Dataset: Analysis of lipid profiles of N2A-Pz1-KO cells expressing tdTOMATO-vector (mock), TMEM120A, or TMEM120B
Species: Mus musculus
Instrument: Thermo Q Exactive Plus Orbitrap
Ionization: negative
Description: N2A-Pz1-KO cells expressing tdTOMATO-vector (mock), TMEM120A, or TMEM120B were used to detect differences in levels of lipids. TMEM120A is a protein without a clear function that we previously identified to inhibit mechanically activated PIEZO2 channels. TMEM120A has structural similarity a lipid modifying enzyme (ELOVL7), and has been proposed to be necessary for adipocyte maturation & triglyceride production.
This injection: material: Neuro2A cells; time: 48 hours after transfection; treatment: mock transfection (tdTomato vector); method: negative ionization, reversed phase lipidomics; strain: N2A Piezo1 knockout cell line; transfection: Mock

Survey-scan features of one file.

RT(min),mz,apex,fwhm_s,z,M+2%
13.28,838.5643,2.3e6,17,1,-
13.28,852.5794,6.3e5,16,1,-
13.28,766.5188,5.5e5,13,1,35
13.29,790.5620,3.7e7,12,1,12
13.29,889.5838,9.9e6,15,1,-
13.29,850.6213,7.6e5,12,1,16
13.31,793.5369,4.8e5,17,1,13
13.34,862.3379,3.8e5,13,-,-
13.34,790.2794,1.1e7,13,1,6
13.34,766.2353,1.6e6,15,1,29
13.34,852.2959,9.2e5,9,-,-
13.35,778.5631,7.9e5,12,-,-
13.36,815.5654,1.3e6,18,-,-
13.37,594.5101,1.3e6,12,1,9
13.37,853.2994,3.7e5,9,-,-
13.38,898.5814,9.7e5,12,1,16
13.38,819.5866,5.0e5,13,1,-
13.39,779.5667,4.3e5,12,-,-
13.39,761.9573,3.7e5,16,2,-
13.40,816.5775,1.7e7,15,1,-
13.44,597.4846,6.0e5,8,1,10
13.44,752.5748,5.2e5,11,1,-
13.45,750.5683,4.5e6,11,-,-
13.45,802.5613,8.7e5,23,1,-
13.45,570.4658,4.2e5,12,1,29
13.45,916.6027,4.0e5,15,-,-
13.46,849.5897,7.7e5,15,-,-
13.47,840.5798,3.4e6,14,1,-
13.47,688.4937,2.5e6,14,1,-
13.47,810.6156,6.4e5,10,-,-
13.47,814.5621,2.5e6,18,-,-
13.47,915.5994,7.5e5,15,-,-
13.47,501.4159,5.9e5,10,1,-
13.47,725.5138,5.0e5,13,1,-
13.48,811.6217,8.6e6,10,1,14
13.48,762.5106,3.3e6,10,1,-
13.48,866.5951,2.7e6,11,1,-
13.48,774.5680,1.8e6,11,1,-
13.48,489.3755,8.7e5,9,-,-
13.48,793.2536,5.8e5,15,-,-
13.48,852.2730,4.5e5,12,1,32
13.48,582.5102,4.5e5,11,-,-
13.48,850.5932,4.5e5,15,-,-
13.49,714.5091,6.4e6,9,1,11
13.49,804.5780,2.8e6,12,-,-
13.49,751.5717,2.0e6,11,-,-
13.49,265.1479,1.6e6,14,-,-
13.49,798.5675,4.4e5,9,1,-
13.49,893.6262,4.1e5,8,1,59
13.50,738.5088,7.5e6,9,1,11
13.50,891.5995,1.9e6,10,1,-
13.50,860.3586,1.2e6,11,1,7
13.50,203.0326,1.1e6,27,-,-
13.50,465.3312,1.0e6,5,1,29
13.50,311.1686,9.7e5,13,-,-
13.50,325.1842,8.7e5,14,-,-
13.50,536.3564,7.1e5,9,-,-
13.50,875.6052,5.4e5,8,1,-
13.51,701.5141,1.5e6,11,1,11
13.51,719.3192,6.2e5,11,-,-
13.51,339.1998,5.1e5,13,-,-
13.52,805.5814,1.3e6,15,1,8
13.52,722.5141,5.6e5,8,1,-
13.53,788.5263,3.5e6,9,1,-
13.54,339.3267,1.1e7,10,-,-
13.54,842.5953,4.3e6,17,1,-
13.54,858.5877,4.5e5,9,-,-
13.54,894.6105,4.4e5,13,-,-
13.54,791.6214,3.6e5,9,-,-
13.54,718.3158,2.1e6,11,-,-
13.55,709.5530,1.0e6,9,1,14
13.55,421.3299,4.5e5,9,1,-
13.56,776.5837,9.0e6,10,1,13
13.56,789.6150,3.0e6,8,1,-
13.56,340.3300,2.8e6,10,-,-
13.56,866.2295,1.1e6,5,1,31
13.56,803.5829,3.7e5,14,-,-
13.57,764.5262,1.0e7,17,1,12
13.57,891.2768,1.4e6,9,-,-
13.57,893.2479,6.5e5,6,1,-
13.57,768.5341,4.0e5,6,1,29
13.58,555.5108,3.6e5,9,1,-
13.59,830.5926,1.3e6,20,1,14
13.59,874.5821,8.5e5,6,1,15
13.59,917.6149,6.2e5,9,1,22
13.59,854.5953,4.4e5,7,1,-
13.60,792.5782,2.0e7,9,1,12
13.60,365.3423,4.8e6,14,-,-
13.60,852.6367,4.5e6,9,1,16
13.60,890.2734,4.3e6,9,-,-
13.60,395.3893,6.9e5,17,1,-
13.60,727.5292,4.2e5,13,-,-
13.61,762.9651,9.7e5,5,2,-
13.63,366.3457,1.2e6,15,1,-
13.65,599.5001,1.5e6,5,1,8
13.65,815.6306,4.0e5,12,-,-
13.66,821.5682,5.0e5,17,1,-
13.66,795.5529,4.1e5,11,-,-
13.67,900.5972,1.9e6,11,1,17
13.67,880.6103,7.0e5,13,1,21
13.68,572.4814,1.3e6,6,1,32
13.68,826.5978,9.1e5,15,1,-
13.68,658.5413,4.2e5,9,1,-
13.69,802.5990,2.6e6,16,1,-
13.69,794.5500,6.1e5,12,-,-
13.70,818.5929,6.7e7,13,1,14
13.70,596.5256,1.1e7,11,1,9
13.70,878.6520,1.7e6,12,1,-
13.70,407.3893,1.2e6,14,1,-
13.71,409.4049,2.2e6,13,1,5
13.71,744.5558,3.6e5,5,-,-
13.73,674.5144,1.9e6,8,1,10
13.73,690.5093,1.0e6,9,1,13
13.73,728.5235,7.7e5,9,1,18
13.73,740.5243,5.8e6,9,1,12
13.73,748.5314,2.8e6,9,1,12
13.73,1175.7782,7.0e5,8,1,41
13.74,391.3580,3.8e5,8,1,-
13.75,880.3266,8.5e6,12,1,9
13.75,752.5259,6.2e5,9,1,-
13.75,853.6189,4.4e5,12,-,-
13.76,818.3102,2.1e8,12,1,7
13.76,312.2907,1.9e6,13,1,-
13.76,804.2950,1.2e6,11,-,-
13.76,1042.5607,5.9e5,10,1,25
13.77,823.2897,3.8e5,13,-,-
13.79,423.4206,7.3e5,13,1,-
13.79,852.6155,6.5e5,12,-,-
13.79,844.6104,3.2e7,13,1,14
13.79,724.5295,8.7e6,9,1,10
13.79,700.5299,3.0e6,11,1,14
13.79,353.3423,2.3e6,8,1,3
13.79,1014.5298,7.4e5,9,1,-
13.79,790.5990,6.4e5,20,-,-
13.80,716.5245,3.6e7,10,1,11
13.80,794.2661,3.0e7,13,1,31
13.80,821.2840,5.8e6,16,1,-
13.80,751.5504,2.0e6,11,-,-
13.80,265.1478,2.0e6,23,-,-
13.80,869.6136,1.1e6,11,-,-
13.80,774.5466,8.0e5,8,1,-
13.80,297.1528,7.5e5,19,-,-
13.80,622.5417,5.6e5,10,1,-
13.80,688.5299,3.8e5,9,-,-
13.80,906.6260,3.7e5,15,1,-
13.80,805.2991,3.7e5,9,-,-
13.81,523.0204,6.7e5,16,1,-
13.81,927.6160,4.5e5,15,-,-
13.81,806.5947,4.4e5,11,-,-
13.81,312.1719,3.7e5,17,-,-
13.82,778.5420,3.8e5,10,1,-
13.83,868.6104,2.0e6,12,-,-
13.83,325.1841,1.7e6,20,1,-
13.83,752.5531,6.9e5,9,-,-
13.83,379.3579,4.8e5,6,-,-
13.83,381.3736,4.2e5,9,-,-
13.84,742.5398,3.2e7,10,1,12
13.84,790.5415,1.7e7,9,1,14
13.84,750.5472,4.4e6,10,-,-
13.84,926.6126,8.5e5,13,-,-
13.85,311.1685,1.9e6,20,-,-
13.85,847.6197,1.1e6,12,-,-
13.86,904.6666,3.6e5,9,-,-
13.87,339.1997,1.3e6,19,-,-
13.87,798.2702,4.4e5,13,-,-
13.88,766.5417,3.7e7,9,1,13
13.88,778.5991,1.1e7,11,1,13
13.88,848.5457,4.9e5,11,1,-
13.88,824.5430,4.1e5,12,1,-
13.89,832.6084,2.1e6,14,-,-
13.89,828.6133,9.2e5,16,1,-
13.89,894.6262,6.9e5,12,1,-
13.89,266.1511,4.0e5,18,-,-
13.92,833.6116,1.1e6,16,-,-
13.92,816.5568,3.8e5,9,-,-
13.93,894.2602,6.4e6,9,-,-
13.93,487.3790,1.1e6,12,1,9
13.93,676.5302,9.6e5,9,1,12
13.93,754.5418,5.0e5,12,1,-
13.94,792.5577,6.9e6,12,1,15
13.94,896.2565,2.0e6,9,1,7
13.94,886.6182,9.7e5,10,-,-
13.94,730.5400,9.3e5,9,1,-
13.94,922.2820,7.7e5,11,-,-
13.94,595.5417,6.4e5,11,1,12
13.96,790.5619,4.1e5,9,-,-
13.96,866.6315,3.6e5,12,-,-
13.97,870.6263,2.3e6,15,1,-
13.97,895.2636,2.1e6,9,-,-
13.97,980.3213,1.5e6,11,-,-
13.97,817.6459,1.4e6,11,1,14
13.97,887.6216,5.3e5,11,-,-
13.98,804.6145,2.9e7,11,1,14
13.98,918.3042,2.6e7,11,1,7
13.98,921.2786,2.1e6,11,-,-
13.98,726.5458,1.9e6,12,1,11
13.98,858.6259,9.0e5,15,1,-
13.99,820.6093,5.6e6,11,1,15
13.99,583.5418,4.3e6,11,1,10
13.99,559.4975,4.0e5,8,1,40
